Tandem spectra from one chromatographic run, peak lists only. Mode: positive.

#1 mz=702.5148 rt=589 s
86.0971:2 124.9985:3 184.0719:100 185.0759:5 305.2816:3 313.2718:5 314.2651:3 339.2875:8 340.2911:3 364.2589:3 439.2312:2 462.2972:4 561.5332:7 678.5953:2 702.5052:82

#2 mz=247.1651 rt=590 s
81.0709:7 124.0856:100 125.0896:9 206.1355:8 219.9769:12 247.1689:12

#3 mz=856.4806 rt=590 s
184.0730:19 207.9953:11 239.2343:7 267.9987:15 275.8904:8 303.9767:8 305.9802:100 306.9779:20 368.1542:7 478.3524:9 504.3460:8 597.5004:8 646.4630:7 649.5261:17 650.5157:8 667.5607:9 668.5447:15 734.5890:8 757.6090:9 760.5697:8 835.4751:7 852.4774:7 852.5250:13 852.5634:10 853.5368:11 854.4093:8 854.4843:15 856.4756:99

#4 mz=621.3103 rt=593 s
129.0118:4 129.0678:7 141.0687:4 175.0084:5 215.1509:9 223.0492:32 224.0454:6 224.0664:6 271.2063:13 279.1148:44 286.9391:5 312.3057:6 325.1563:5 335.1691:6 395.2087:6 396.9519:5 453.1196:17 454.0105:5 508.8089:5 509.1854:67 540.0052:6 565.2466:38 566.2488:10 602.5980:6 603.5773:6 605.6401:5 619.3682:11 621.3128:100

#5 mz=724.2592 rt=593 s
86.0953:3 97.0657:4 101.0706:38 102.0747:7 125.0010:4 184.0732:100 185.0764:12 225.9994:4 292.1062:5 361.0454:6 378.9211:4 399.0737:4 541.4196:7 622.1978:4 627.1808:4 665.4164:4 667.2042:10 669.4484:5 683.2344:66 684.2332:28 685.2349:23 686.2372:7 720.5538:6 721.5719:7 722.4643:4 722.5779:5 722.6315:4 724.2557:17

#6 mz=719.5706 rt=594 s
85.0986:2 101.0663:4 125.0011:10 149.1342:2 166.0667:2 184.0728:100 185.0749:10 186.0794:4 507.0500:2 577.5253:13 578.5270:7 683.2418:7 717.5149:3 719.5690:23

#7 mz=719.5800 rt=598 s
81.0709:2 110.0693:5 125.0017:3 141.1029:2 184.0358:2 184.0745:100 185.0734:6 187.0779:3 264.2632:2 272.2669:3 282.8167:4 361.2738:3 381.1914:2 444.2681:3 454.2756:3 534.3759:2 561.5021:3 575.5146:2 577.5223:14 578.5245:13 660.1573:3 705.3903:2 716.5479:6 717.5035:8

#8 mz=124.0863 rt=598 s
116.9721:3 124.0861:100

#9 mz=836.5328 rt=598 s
117.0678:7 184.0737:100 185.0751:13 185.1236:5 265.9892:8 283.9914:7 354.2878:5 385.2712:6 386.2678:6 398.2679:10 459.9452:5 478.3374:6 649.5126:11 650.5217:10 651.4758:5 651.5314:76 652.5376:31 653.5459:7 695.4993:44 696.5087:19 697.5015:8 734.5890:6 773.5040:7 832.5838:15 833.5876:15 834.5042:7 834.6130:30 836.5361:63

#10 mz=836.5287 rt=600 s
86.0963:4 93.0695:4 117.0679:6 131.0842:6 146.9795:7 184.0723:100 185.0786:4 284.0005:8 341.3025:6 599.4915:4 649.5253:11 650.5229:5 651.4720:7 651.5376:71 652.5378:42 653.5264:7 654.5483:7 655.5566:4 695.5007:49 696.5067:18 723.4899:4 760.5959:4 807.9881:6 832.5891:12 833.5831:19 834.4963:7 834.6015:32 836.5253:62

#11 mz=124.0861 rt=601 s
123.0530:6 123.0945:19 124.0344:7 124.0869:100

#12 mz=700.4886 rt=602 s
97.1002:4 104.1084:3 146.9816:23 165.1309:3 183.8534:4 184.0739:71 185.0721:5 211.2005:3 219.2092:3 265.2492:6 313.2683:11 339.2900:4 364.2589:4 403.2414:4 436.2966:4 468.3064:4 472.2865:6 495.4333:17 495.4925:4 496.4450:5 517.4230:21 518.4219:10 520.4308:3 575.5070:4 641.4185:16 642.4164:5 698.4469:18 700.4919:100

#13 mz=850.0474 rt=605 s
95.0855:7 184.0721:43 239.9957:7 245.9370:10 299.9284:8 303.9742:10 305.9821:9 306.9807:7 451.9632:8 478.3338:8 504.3423:9 508.5008:8 551.4979:8 628.5610:8 655.9815:11 675.9889:18 676.9937:10 678.5048:9 679.5083:11 690.1053:7 700.4997:11 723.4908:7 735.5647:9 784.9503:8 807.9937:100 809.0084:28 813.3226:7 850.0518:89

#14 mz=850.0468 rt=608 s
163.0146:13 184.0721:67 195.1056:9 245.9349:16 255.9510:8 282.9807:10 285.9197:8 373.9219:7 386.2679:8 401.0984:12 478.3297:21 504.3369:11 543.9563:8 551.4856:10 675.9807:16 678.5219:14 695.9812:13 776.5374:9 782.5632:9 783.5687:13 787.7140:9 807.9062:8 808.0087:100 808.9986:25 834.4337:8 834.4961:11 848.0109:13 850.0482:52

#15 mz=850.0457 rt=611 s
104.0688:10 184.0726:35 189.9866:9 245.9278:13 268.0041:10 275.9714:15 284.0007:19 305.9798:10 311.2480:11 385.2829:13 419.2143:9 479.3421:10 488.9972:10 509.2026:9 523.9508:18 543.9551:13 551.4994:14 578.5226:9 655.9739:13 723.5034:9 782.5605:11 783.5611:14 807.9986:100 809.0024:11 824.7751:11 834.4919:16 840.9834:9 850.0536:69

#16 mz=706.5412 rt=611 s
125.0005:5 184.0729:100 185.0772:6 339.2911:2 563.5311:4 703.5466:4 704.3919:3 704.5229:33 706.5339:23

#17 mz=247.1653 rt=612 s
124.0597:10 124.0866:100 125.0871:7 148.0504:7 148.0850:7 155.9767:5 165.1151:11 206.1307:3 247.1640:56

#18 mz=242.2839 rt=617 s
189.1358:10 191.1531:6 202.9957:7 219.9584:7 242.2861:100

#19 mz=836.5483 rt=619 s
93.0709:4 95.0824:3 131.0836:3 155.0074:3 184.0732:58 185.0766:9 199.1425:3 214.1655:3 267.2738:3 283.9982:4 341.3071:9 398.2677:6 478.3223:4 578.5181:4 651.5364:100 652.5381:39 653.5510:6 697.5173:9 698.5363:3 723.4883:3 760.5848:3 775.5107:3 832.5773:6 833.5944:3 834.4091:3 834.4798:3 834.6003:7 836.5491:26

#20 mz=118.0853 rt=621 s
116.9718:13 117.9601:8 118.0859:100 118.1206:6

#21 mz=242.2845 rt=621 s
85.0994:11 90.9752:4 143.9709:8 147.0724:7 184.8866:10 199.0895:4 242.2854:100

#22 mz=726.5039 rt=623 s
86.0921:6 87.0443:4 124.9988:6 146.9813:38 149.1364:3 164.9915:3 184.0732:100 185.0768:4 305.2930:2 363.3111:2 439.2165:2 476.3147:3 521.4570:18 522.4614:4 542.5038:4 543.4356:20 544.4409:6 545.4382:5 666.4728:3 667.4276:20 667.4811:2 668.4412:8 670.2447:2 704.4641:2 704.5188:2 704.9744:3 724.9984:3 726.5079:97

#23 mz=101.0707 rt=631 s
89.0020:11 98.0109:13 101.0703:100

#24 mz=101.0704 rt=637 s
89.0036:10 98.0078:5 101.0713:100

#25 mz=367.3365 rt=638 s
81.0669:10 95.0833:10 96.0857:11 113.1309:10 121.1032:9 135.1153:21 149.1353:24 157.0884:13 159.0965:11 159.1157:13 161.1295:31 175.1468:13 184.1702:10 201.1690:16 203.1598:10 217.1981:12 231.2051:13 241.2001:12 243.2098:15 255.2291:15 273.1580:14 285.2530:24 322.2924:11 349.2936:10 365.1021:17 365.1320:12 365.2761:10 367.3369:100

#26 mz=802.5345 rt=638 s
86.0977:5 119.0847:2 124.9997:4 146.9824:15 167.0885:2 184.0729:100 185.0761:6 266.9942:2 386.4321:3 489.2327:4 548.3373:3 551.4961:2 597.4863:2 598.4926:4 619.4650:15 619.5250:3 620.4778:7 622.4879:3 657.5724:3 743.4453:4 744.4780:3 755.2927:3 800.5717:4 802.5408:51

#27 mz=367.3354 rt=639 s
82.0762:11 95.0827:12 111.1176:25 115.9898:10 123.1176:24 133.0973:20 135.1139:7 137.1309:9 147.1170:17 149.1294:8 161.1311:29 162.1325:8 163.1523:17 164.1357:8 187.1490:10 205.1772:7 205.1978:6 215.1828:8 217.1976:7 229.1978:15 243.2086:8 257.2288:18 312.2810:7 358.7213:6 365.1363:26 365.2045:9 365.2306:6 367.3351:100

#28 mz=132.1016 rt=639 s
79.0010:29 86.0948:100 88.0050:18 98.0078:24 100.0168:22 106.0133:24 111.0200:51 112.0176:41 115.9719:31 118.9522:12 120.0246:14 121.0233:28 132.0983:58

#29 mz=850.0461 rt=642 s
184.0686:34 236.9689:8 246.9128:7 260.9250:8 268.0079:11 283.9995:9 305.9770:45 306.9742:7 415.8978:7 476.3100:13 478.3312:10 504.3329:9 547.4941:8 563.9591:7 599.4880:9 655.9751:9 675.9675:9 676.9771:7 723.4933:8 761.5791:7 782.5708:8 783.5760:11 807.9979:100 808.9653:8 810.0115:14 830.4640:10 834.4733:8 850.0462:67

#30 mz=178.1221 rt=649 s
83.0602:9 91.0561:12 119.0473:14 134.0997:8 136.0627:8 139.0812:9 178.1199:100

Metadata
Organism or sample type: Mus musculus
Acquired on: Bruker impact HD (Q-TOF)
Study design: Maternal and fetal metabolites of pregnant mice at embryonic day 16.5 were profiled by LC-MS.
Sample: time: embryonic day 16.5
Dataset: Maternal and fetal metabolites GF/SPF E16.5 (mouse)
